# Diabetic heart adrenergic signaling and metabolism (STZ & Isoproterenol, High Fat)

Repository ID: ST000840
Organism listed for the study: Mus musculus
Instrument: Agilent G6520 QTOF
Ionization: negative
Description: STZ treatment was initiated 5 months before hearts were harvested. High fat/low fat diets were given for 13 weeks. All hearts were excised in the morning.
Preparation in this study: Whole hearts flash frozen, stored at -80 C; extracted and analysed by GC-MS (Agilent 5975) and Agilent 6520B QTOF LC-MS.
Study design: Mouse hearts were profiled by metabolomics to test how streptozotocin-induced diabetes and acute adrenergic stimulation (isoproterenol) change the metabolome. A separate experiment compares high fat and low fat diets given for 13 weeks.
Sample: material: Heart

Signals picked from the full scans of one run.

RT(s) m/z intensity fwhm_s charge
668 275.039 8.7e2 13 -
669 474.217 8.2e2 13 -
669 404.209 8.0e2 40 -
669 332.086 7.9e2 19 -
670 275.086 9.8e2 29 -
670 449.264 7.5e2 18 -
671 432.242 9.9e2 30 -
671 261.111 9.0e2 33 -
671 938.960 6.5e2 7 -
672 288.052 1.2e3 83 -
673 473.248 9.7e2 11 -
673 521.089 8.6e2 28 -
673 259.967 8.0e2 50 -
674 390.110 1.0e3 20 -
675 431.157 7.7e2 11 -
675 520.084 7.5e2 16 -
676 403.159 6.4e2 25 -
677 473.258 1.0e3 7 -
677 421.204 1.0e3 37 -
677 174.944 8.6e2 25 -
677 661.342 7.7e2 9 -
677 505.240 7.0e2 16 -
678 463.254 8.6e2 16 -
678 531.261 7.2e2 14 -
678 319.077 7.1e2 11 -
679 416.248 9.3e2 21 -
680 341.014 1.1e3 41 -
680 448.239 6.7e2 11 -
680 984.955 6.5e2 40 -
681 176.970 1.0e3 15 -
681 446.214 7.3e2 8 -
681 543.256 6.4e2 11 -
682 360.120 8.4e2 32 -
682 219.832 7.8e2 57 -
682 699.342 6.8e2 28 -
683 444.217 8.8e2 31 -
683 415.158 8.0e2 6 -
683 711.909 6.8e2 133 -
683 607.351 6.5e2 48 -
684 472.225 1.2e3 28 -
